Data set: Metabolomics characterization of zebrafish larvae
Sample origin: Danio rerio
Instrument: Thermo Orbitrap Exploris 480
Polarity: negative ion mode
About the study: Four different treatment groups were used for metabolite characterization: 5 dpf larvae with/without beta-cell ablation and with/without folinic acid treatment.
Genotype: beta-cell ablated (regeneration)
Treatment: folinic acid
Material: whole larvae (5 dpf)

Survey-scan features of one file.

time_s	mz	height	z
431	111.009	6.4e4	-
431	316.082	6.1e4	-
432	261.073	5.6e5	-
432	154.018	1.5e5	-
432	302.099	1.4e5	-
432	243.062	1.0e5	-
432	154.051	9.0e4	-
432	72.009	7.2e4	-
432	146.025	6.8e4	-
432	157.014	6.2e4	-
433	151.043	5.2e5	-
433	473.225	3.1e5	-
433	317.086	2.9e5	-
433	120.032	2.7e5	-
433	110.985	1.8e5	-
433	138.971	1.7e5	-
433	260.969	1.6e5	-
433	240.038	1.5e5	-
433	177.040	1.0e5	-
433	304.061	9.9e4	-
433	382.101	9.0e4	-
433	80.002	8.1e4	-
433	195.064	7.2e4	-
433	421.086	7.2e4	-
433	89.036	5.4e5	-
433	78.959	4.4e5	-
433	129.019	3.9e5	-
433	345.079	3.1e5	-
433	351.102	2.5e5	-
433	227.091	2.4e5	-
433	362.115	2.3e5	-
433	299.103	1.7e5	-
433	399.680	1.5e5	-
433	553.263	1.4e5	-
433	387.595	1.4e5	-
433	264.036	1.3e5	-
433	379.111	1.3e5	-
433	115.015	9.4e4	-
433	218.073	8.6e4	-
433	372.116	7.5e4	-
433	198.075	7.5e4	-
433	249.059	6.5e4	-
434	308.099	7.1e5	-
434	147.030	5.8e5	-
434	701.154	5.6e5	-
434	309.110	5.0e5	-
434	456.210	4.2e5	-
434	165.040	3.9e5	-
434	388.172	3.5e5	-
434	677.330	3.0e5	-
434	370.137	2.9e5	-
434	392.673	2.8e5	2
434	349.070	2.8e5	-
434	316.035	2.7e5	-
434	359.156	2.6e5	-
434	285.073	2.4e5	-
434	173.093	2.4e5	-
434	298.024	2.3e5	-
434	283.022	2.3e5	-
434	459.210	2.3e5	-
434	448.088	2.2e5	-
434	399.046	2.2e5	-
434	316.151	1.9e5	-
434	345.051	1.9e5	-
434	873.059	1.9e5	3
434	471.210	1.9e5	-
434	554.246	1.8e5	-
434	219.015	1.8e5	-
434	858.052	1.7e5	3
434	342.167	1.7e5	-
434	492.712	1.7e5	-
434	103.004	1.6e5	-
434	277.087	1.5e5	-
434	158.021	1.4e5	-
434	676.327	1.4e5	-
434	374.157	1.3e5	-
434	330.167	1.2e5	-
434	278.052	1.1e5	-
434	585.252	9.7e4	-
434	376.190	9.2e4	-
434	159.030	8.7e4	-
434	332.146	8.1e4	-
434	429.087	7.1e4	-
434	182.085	6.8e4	-
435	347.048	6.0e5	-
435	360.070	4.5e5	-
435	625.119	3.1e5	-
435	218.034	3.0e5	-
435	448.590	2.7e5	-
435	485.704	2.7e5	-
435	549.230	2.7e5	-
435	457.194	2.2e5	2
435	301.119	2.0e5	-
435	272.161	2.0e5	-
435	419.702	1.9e5	-
435	356.183	1.9e5	-
435	844.050	1.7e5	3
435	297.015	1.7e5	-
435	373.100	1.1e5	-
435	392.052	1.0e5	-
435	433.593	7.7e4	-
435	287.019	7.4e4	-
435	394.039	5.2e5	-
435	393.129	5.1e5	-
435	376.064	3.2e5	-
435	136.024	2.9e5	-
435	360.178	2.0e5	-
435	381.108	1.7e5	-
435	325.055	1.5e5	-
435	534.083	1.4e5	-
435	391.122	1.3e5	-
435	83.025	1.1e5	-
436	344.015	5.3e5	-
436	363.020	4.8e5	-
436	182.013	3.3e5	-
436	519.064	3.0e5	-
436	347.025	3.0e5	-
436	310.036	3.0e5	-
436	412.078	2.3e5	-
436	517.014	2.2e5	-
436	412.112	2.1e5	-
436	331.947	1.9e5	-
436	404.975	1.9e5	-
436	120.070	1.8e5	-
436	254.004	1.7e5	-
436	231.968	1.7e5	-
436	360.141	1.6e5	-
436	334.120	1.6e5	-
436	156.997	1.5e5	-
436	411.577	1.5e5	-
436	98.972	1.5e5	-
436	233.963	1.4e5	-
436	308.038	1.3e5	-
436	515.639	1.2e5	-
436	392.126	1.2e5	-
436	396.128	1.2e5	-
436	530.247	1.1e5	-
436	461.128	1.0e5	-
436	392.023	8.1e4	-
437	364.028	7.1e5	-
437	452.223	6.5e5	-
437	347.013	3.2e5	-
437	342.000	3.1e5	-
437	168.991	2.9e5	-
437	249.978	2.8e5	-
437	382.039	2.7e5	-
437	263.071	2.4e5	-
437	169.994	2.2e5	-
437	295.094	2.2e5	-
437	380.023	2.1e5	-
437	243.099	1.2e5	-
437	546.241	9.0e4	-
437	203.104	8.3e4	-
437	376.163	8.3e4	-
437	418.123	7.4e4	-
437	339.983	6.4e5	-
437	491.106	4.9e5	-
437	479.084	4.8e5	-
437	507.061	4.8e5	-
437	377.166	4.7e5	-
437	313.995	4.6e5	-
437	174.005	3.8e5	-
437	259.076	3.7e5	-
437	244.130	3.4e5	-
437	271.926	2.9e5	-
437	373.173	2.8e5	-
437	327.984	2.3e5	-
437	451.220	1.8e5	-
437	368.059	1.8e5	-
437	332.046	1.8e5	-
437	362.012	1.2e5	-
437	237.007	1.2e5	-
437	262.057	9.1e4	-
438	333.049	6.6e5	-
438	323.029	5.0e5	-
438	413.043	4.6e5	-
438	358.084	4.2e5	-
438	325.068	3.7e5	-
438	440.080	3.5e5	-
438	392.565	2.5e5	-
438	294.120	2.5e5	-
438	347.039	2.4e5	-
438	268.983	2.4e5	-
438	296.008	2.0e5	-
438	358.988	1.9e5	-
438	357.994	1.8e5	-
438	93.021	1.7e5	-
438	407.037	1.4e5	-
438	444.033	1.3e5	-
438	425.046	1.3e5	-
438	366.044	1.3e5	-
438	412.220	1.1e5	-
439	432.030	7.0e5	-
439	361.061	6.5e5	-
439	285.114	6.0e5	-
439	367.955	4.8e5	-
439	140.987	3.9e5	-
439	297.086	3.7e5	-
439	186.992	3.7e5	-
439	120.032	3.6e5	-
